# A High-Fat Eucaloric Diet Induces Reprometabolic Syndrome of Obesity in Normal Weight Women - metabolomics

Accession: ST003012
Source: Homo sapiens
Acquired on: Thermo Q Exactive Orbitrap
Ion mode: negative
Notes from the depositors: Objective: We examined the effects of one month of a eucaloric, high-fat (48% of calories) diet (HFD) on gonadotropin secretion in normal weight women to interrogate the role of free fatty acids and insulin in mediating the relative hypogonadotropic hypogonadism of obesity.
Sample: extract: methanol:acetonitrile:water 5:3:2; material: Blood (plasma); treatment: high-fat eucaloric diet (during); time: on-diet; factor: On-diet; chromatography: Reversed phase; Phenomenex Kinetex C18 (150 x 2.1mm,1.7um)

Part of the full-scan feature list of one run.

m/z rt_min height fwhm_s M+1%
678.540 0.49 1.7e5 2 -
257.008 0.49 1.6e5 3 -
512.022 0.49 4.1e5 2 91
668.055 0.49 3.7e5 2 81
339.015 0.49 3.1e5 3 -
677.541 0.49 2.1e5 2 -
214.025 0.49 2.0e5 3 -
217.003 0.49 1.8e5 1 -
496.047 0.49 1.6e5 3 -
202.987 0.49 8.3e4 1 -
171.000 0.50 3.4e5 3 -
299.020 0.50 3.2e5 3 -
659.569 0.50 3.0e5 2 -
172.008 0.50 2.9e5 2 -
212.959 0.50 2.8e5 3 -
271.025 0.50 2.6e5 3 -
88.039 0.50 2.2e5 2 -
140.002 0.50 2.0e5 3 -
97.967 0.50 1.7e5 2 -
125.986 0.50 1.6e5 1 -
345.025 0.50 1.5e5 2 -
298.012 0.50 1.5e5 4 -
337.021 0.50 1.5e5 3 -
257.022 0.50 1.4e5 2 -
124.044 0.50 1.4e5 4 -
262.009 0.50 1.2e5 4 -
228.990 0.50 1.0e5 2 -
254.994 0.50 2.3e5 2 -
256.001 0.50 2.1e5 3 -
240.043 0.50 2.1e5 1 -
169.977 0.50 1.9e5 3 -
283.025 0.50 1.7e5 3 -
183.993 0.50 1.6e5 3 -
82.258 0.50 1.5e5 3 -
681.035 0.50 1.4e5 3 -
72.771 0.51 4.4e5 2 -
273.073 0.51 3.3e5 2 -
327.015 0.51 3.2e5 3 -
211.987 0.51 2.7e5 3 -
229.984 0.51 1.7e5 3 -
263.010 0.51 1.4e5 4 -
163.003 0.51 1.3e5 2 -
228.075 0.51 1.3e5 1 -
73.231 0.51 1.2e5 3 -
305.063 0.51 1.2e5 3 -
316.993 0.51 1.1e5 3 -
670.052 0.51 1.1e5 3 -
331.528 0.51 9.9e4 2 -
254.982 0.51 9.3e4 3 -
362.998 0.51 8.7e4 3 -
305.999 0.51 8.1e4 3 -
130.032 0.51 4.1e5 3 -
486.061 0.51 3.2e5 3 45
356.993 0.51 3.1e5 5 -
177.992 0.51 2.9e5 3 -
268.055 0.51 2.5e5 3 -
352.015 0.51 2.1e5 3 -
173.003 0.51 1.8e5 4 -
387.036 0.51 1.8e5 2 -
269.009 0.51 1.7e5 3 -
173.093 0.51 1.6e5 2 -
913.211 0.51 1.6e5 2 -
112.039 0.51 1.2e5 3 -
323.001 0.51 1.2e5 2 -
283.042 0.51 1.1e5 2 -
361.020 0.51 1.1e5 2 -
185.994 0.51 1.0e5 3 -
969.131 0.51 1.0e5 2 -
292.001 0.51 9.7e4 3 -
69.015 0.51 9.4e4 2 -
87.031 0.51 8.2e4 2 -
100.039 0.52 3.9e5 3 -
111.928 0.52 3.6e5 2 -
661.065 0.52 3.3e5 3 -
176.992 0.52 3.2e5 2 -
114.932 0.52 3.1e5 2 -
605.143 0.52 3.1e5 2 42
951.158 0.52 2.9e5 2 -
207.014 0.52 2.7e5 3 -
444.970 0.52 2.4e5 2 -
411.020 0.52 2.3e5 1 -
495.049 0.52 2.2e5 3 -
180.498 0.52 2.1e5 5 -
321.042 0.52 1.9e5 3 -
85.028 0.52 1.9e5 3 -
563.116 0.52 1.7e5 2 -
186.000 0.52 1.6e5 3 -
311.037 0.52 1.4e5 2 -
171.076 0.52 1.2e5 3 -
332.038 0.52 1.2e5 2 -
105.073 0.52 1.2e5 3 -
129.066 0.52 1.1e5 3 -
642.093 0.52 1.1e5 3 -
373.009 0.52 1.0e5 3 -
462.068 0.52 9.5e4 3 -
173.056 0.52 2.8e5 2 -
194.927 0.52 2.2e5 2 -
663.061 0.52 2.0e5 3 -
94.039 0.52 1.9e5 3 -
719.095 0.52 1.5e5 2 -
144.029 0.52 1.3e5 7 -
170.832 0.53 4.2e5 3 -
141.066 0.53 3.7e5 6 -
160.024 0.53 3.2e5 3 -
132.953 0.53 3.0e5 4 -
378.019 0.53 2.8e5 3 -
231.062 0.53 2.6e5 4 -
163.024 0.53 1.3e5 3 -
202.091 0.53 1.2e5 4 -
115.002 0.53 1.1e5 6 -
134.896 0.53 1.0e5 1 -
229.083 0.53 9.1e4 2 -
206.860 0.53 8.8e4 2 -
727.979 0.53 6.9e4 4 -
674.033 0.53 4.4e5 3 32
168.835 0.53 2.7e5 3 -
757.043 0.53 2.6e5 3 -
194.936 0.53 1.9e5 2 -
446.977 0.53 1.9e5 1 -
133.032 0.53 1.7e5 4 -
402.954 0.53 1.6e5 2 -
543.038 0.53 1.6e5 2 -
741.068 0.53 1.2e5 1 -
132.936 0.53 1.0e5 3 -
172.829 0.54 2.3e5 3 -
174.946 0.54 2.1e5 4 -
102.018 0.54 2.0e5 9 -
772.010 0.54 1.8e5 2 -
775.015 0.54 1.5e5 3 -
368.985 0.54 1.5e5 3 -
351.977 0.54 1.3e5 4 -
174.828 0.54 1.1e5 2 -
386.977 0.54 1.1e5 3 -
539.949 0.54 1.1e5 2 -
386.989 0.54 9.5e4 2 -
692.007 0.54 9.2e4 1 -
367.005 0.54 8.4e4 2 -
206.869 0.54 3.9e5 3 -
136.050 0.54 3.8e5 6 -
84.008 0.54 3.2e5 9 -
351.013 0.54 3.2e5 4 -
194.946 0.54 2.8e5 3 -
208.867 0.54 2.3e5 2 -
176.935 0.54 1.6e5 4 -
131.001 0.54 1.6e5 4 -
445.978 0.54 1.5e5 2 -
98.972 0.54 1.3e5 3 -
123.019 0.54 1.2e5 6 -
106.013 0.54 7.4e4 4 -
159.065 0.54 6.7e4 2 -
148.863 0.55 3.2e5 3 -
217.083 0.55 1.4e5 5 -
149.011 0.55 1.4e5 4 -
441.972 0.55 1.1e5 3 -
710.010 0.55 1.1e5 3 -
478.952 0.55 9.7e4 3 -
166.061 0.55 8.6e4 4 -
150.030 0.55 5.6e4 4 -
370.980 0.56 7.0e4 2 -
188.023 0.56 5.6e4 2 -
342.987 0.56 3.5e5 4 -
111.019 0.56 3.3e5 7 -
152.046 0.56 1.7e5 7 -
407.990 0.56 1.5e5 3 -
193.035 0.56 1.3e5 3 -
461.991 0.56 1.1e5 2 -
515.992 0.56 8.6e4 2 -
177.859 0.56 7.5e4 3 -
120.019 0.56 5.9e4 5 -
308.099 0.56 5.7e4 2 -
177.040 0.56 4.7e4 2 -
125.945 0.57 4.6e5 2 -
85.999 0.57 4.5e5 4 -
377.956 0.57 4.4e5 3 -
329.483 0.57 4.3e5 2 -
250.976 0.57 4.2e5 3 -
185.056 0.57 4.1e5 7 -
328.485 0.57 4.0e5 2 -
330.482 0.57 3.9e5 2 -
356.983 0.57 3.7e5 2 -
300.005 0.57 3.7e5 4 -
354.986 0.57 3.7e5 2 -
355.985 0.57 3.4e5 2 -
82.970 0.57 3.4e5 4 -
299.986 0.57 2.8e5 3 -
185.950 0.57 2.8e5 3 -
161.841 0.57 2.8e5 2 -
209.030 0.57 2.8e5 5 -
108.918 0.57 2.7e5 2 -
340.001 0.57 2.6e5 4 -
256.016 0.57 2.6e5 4 -
106.921 0.57 2.5e5 2 -
159.844 0.57 2.5e5 3 -
462.990 0.57 2.5e5 3 -
357.982 0.57 2.5e5 2 -
331.481 0.57 2.4e5 1 -
464.986 0.57 2.4e5 2 -
164.835 0.57 2.4e5 2 -
227.984 0.57 2.4e5 3 -
190.892 0.57 2.3e5 2 -
305.977 0.57 2.2e5 2 -
290.993 0.57 2.2e5 3 -
432.975 0.57 2.2e5 4 -
327.486 0.57 2.2e5 2 -
91.965 0.57 2.1e5 2 -
226.976 0.57 2.0e5 5 -
479.946 0.57 2.0e5 3 -
149.044 0.57 1.9e5 3 -
415.948 0.57 1.9e5 2 -
74.939 0.57 1.9e5 3 -
409.986 0.57 1.9e5 3 -
460.993 0.57 1.9e5 2 -
201.802 0.57 1.8e5 2 -
151.873 0.57 1.7e5 3 -
156.924 0.57 1.7e5 3 -
124.990 0.57 1.7e5 4 -
252.974 0.57 1.7e5 2 -
382.486 0.57 1.7e5 2 -
517.989 0.57 1.6e5 1 -
358.980 0.57 1.5e5 3 -
224.007 0.57 1.5e5 2 -
463.988 0.57 1.4e5 2 -
383.486 0.57 1.4e5 2 -
417.946 0.57 1.4e5 2 -
208.934 0.57 1.3e5 2 -
168.831 0.57 1.3e5 2 -
384.484 0.57 1.2e5 2 -
411.984 0.57 1.2e5 3 -
302.981 0.57 1.2e5 3 -
434.972 0.57 1.2e5 2 -
488.493 0.57 1.2e5 2 -
353.987 0.57 1.1e5 2 -
485.979 0.57 1.1e5 3 -
410.985 0.57 9.8e4 3 -
156.983 0.57 9.5e4 4 -
437.486 0.57 9.0e4 2 -
196.894 0.57 8.5e4 5 -
422.480 0.57 8.5e4 2 -
222.010 0.57 8.1e4 2 -
420.482 0.57 7.9e4 1 -
357.995 0.57 7.9e4 3 -
447.982 0.57 7.8e4 2 -
381.488 0.57 7.7e4 2 -
458.996 0.57 7.7e4 2 -
158.962 0.57 7.6e4 3 -
169.006 0.57 7.5e4 2 -
178.949 0.57 7.5e4 2 -
174.051 0.57 7.4e4 2 -
176.928 0.57 7.0e4 2 -
728.981 0.57 6.5e4 3 -
307.115 0.57 4.6e4 1 -
176.836 0.57 2.0e5 2 -
192.889 0.57 1.4e5 2 -
408.987 0.57 1.3e5 1 -
491.488 0.57 1.1e5 1 -
170.056 0.57 9.5e4 3 -
158.846 0.57 6.1e4 2 -
375.985 0.58 1.3e5 4 -
138.030 0.58 1.2e5 6 -
180.859 0.58 1.1e5 3 -
167.996 0.58 1.1e5 4 -
116.003 0.58 1.0e5 3 -
189.040 0.58 6.9e4 2 -
119.024 0.58 6.6e4 6 -
142.025 0.58 4.8e4 3 -
182.056 0.58 4.4e4 2 -
165.836 0.58 4.1e5 2 -
203.103 0.58 3.9e5 2 -
154.868 0.58 3.3e5 4 -
157.862 0.58 3.1e5 4 -
165.040 0.58 3.0e5 4 -
156.865 0.58 2.8e5 3 -
130.050 0.58 2.7e5 2 -
724.975 0.58 2.5e5 3 35
160.061 0.58 2.4e5 2 -
349.006 0.58 2.1e5 2 -
125.000 0.58 1.8e5 2 -
182.031 0.58 1.7e5 2 -
369.983 0.58 1.5e5 3 -
96.921 0.58 1.5e5 3 -
463.954 0.58 1.5e5 3 -
335.982 0.58 1.4e5 2 -
286.026 0.58 1.4e5 2 -
200.931 0.58 1.4e5 2 -
167.833 0.58 1.3e5 2 -
690.003 0.58 1.2e5 3 -
140.011 0.58 1.1e5 2 -
762.948 0.58 1.1e5 2 -
152.936 0.58 1.0e5 2 -
252.881 0.58 9.7e4 1 -
366.985 0.58 9.6e4 2 -
96.019 0.58 9.1e4 3 -
152.001 0.58 7.9e4 4 -
173.842 0.58 7.8e4 2 -
175.839 0.58 7.6e4 1 -
693.004 0.58 7.4e4 2 -
126.997 0.58 6.0e4 1 -
84.019 0.58 4.2e4 4 -
296.038 0.59 4.5e5 2 -
163.839 0.59 4.1e5 2 -
266.947 0.59 3.7e5 2 -
439.928 0.59 3.6e5 2 -
166.012 0.59 3.2e5 2 -
91.002 0.59 3.0e5 3 -
122.035 0.59 2.8e5 11 -
151.006 0.59 2.1e5 3 -
199.010 0.59 2.0e5 1 -
403.950 0.59 1.6e5 2 -
688.997 0.59 1.6e5 4 -
134.035 0.59 1.5e5 10 -
112.998 0.59 1.5e5 2 -
244.968 0.59 1.3e5 1 -
437.917 0.59 1.3e5 2 -
189.087 0.59 1.2e5 2 -
176.980 0.59 1.1e5 2 -
121.013 0.59 1.1e5 2 -
181.000 0.59 1.1e5 2 -
155.045 0.59 9.3e4 5 -
710.980 0.59 9.3e4 2 -
173.962 0.59 8.8e4 1 -
459.912 0.59 8.5e4 1 -
139.001 0.59 8.3e4 1 -
443.920 0.59 7.3e4 3 -
210.931 0.59 7.0e4 3 -
213.879 0.59 6.9e4 2 -
139.025 0.59 6.7e4 2 -
264.998 0.59 6.6e4 1 -
152.883 0.59 6.0e4 1 -
150.887 0.59 5.8e4 4 -
201.025 0.59 4.2e5 2 -
137.873 0.59 3.1e5 2 -
224.979 0.59 2.8e5 1 -
99.924 0.59 2.3e5 2 -
187.009 0.59 2.1e5 1 -
187.041 0.59 1.5e5 2 -
124.014 0.59 1.3e5 2 -
217.003 0.59 1.2e5 1 -
148.051 0.59 1.2e5 8 -
165.004 0.59 1.0e5 1 -
128.045 0.59 1.0e5 2 -
257.984 0.59 1.0e5 1 -
172.946 0.59 9.8e4 2 -
171.027 0.59 9.4e4 1 -
112.014 0.59 7.2e4 2 -
236.971 0.59 6.7e4 2 -
126.018 0.59 5.8e4 6 -
185.962 0.59 5.5e4 1 -
132.899 0.60 4.5e5 2 -
157.061 0.60 4.0e5 2 -
135.970 0.60 3.3e5 2 -
150.889 0.60 3.2e5 2 -
73.028 0.60 2.7e5 8 -
146.982 0.60 2.7e5 1 -
98.965 0.60 2.1e5 2 -
260.024 0.60 2.1e5 1 -
234.976 0.60 1.7e5 2 -
171.077 0.60 1.6e5 1 -
118.898 0.60 1.5e5 1 -
220.028 0.60 1.3e5 2 -
73.969 0.60 1.2e5 1 -
110.023 0.60 1.1e5 3 -
152.886 0.60 1.0e5 2 -
142.050 0.60 1.0e5 3 -
121.039 0.60 9.9e4 6 -
235.973 0.60 9.8e4 1 -
127.014 0.60 7.8e4 5 -
93.008 0.60 7.5e4 5 -
157.011 0.60 7.0e4 1 -
138.889 0.60 6.8e4 3 -
343.047 0.60 5.5e4 2 -
90.008 0.60 5.4e4 1 -
138.066 0.60 4.9e4 1 -
110.043 0.60 3.8e4 2 -
267.967 0.60 3.8e4 1 -
94.003 0.60 3.8e4 3 -
273.050 0.60 3.5e4 1 -
181.050 0.60 2.5e5 1 -
107.024 0.60 2.4e5 7 -
187.097 0.60 1.7e5 1 -
144.011 0.60 1.5e5 1 -
112.987 0.60 1.5e5 1 -
112.984 0.60 1.5e5 2 -
100.003 0.60 1.3e5 5 -
100.021 0.60 1.1e5 1 -
143.045 0.60 1.0e5 9 -
124.039 0.60 8.3e4 1 -
152.938 0.60 5.5e4 1 -
105.959 0.60 5.2e4 1 -
76.003 0.60 4.2e4 6 -
306.961 0.60 4.0e4 2 -
76.957 0.60 4.0e4 1 -
94.028 0.60 3.3e4 2 -
172.957 0.61 3.7e5 2 -
321.966 0.61 3.1e5 2 -
346.011 0.61 1.9e5 9 -
194.905 0.61 1.9e5 2 -
95.979 0.61 1.4e5 2 -
159.893 0.61 1.2e5 51 -
96.976 0.61 9.6e4 2 -
323.963 0.61 9.2e4 2 -
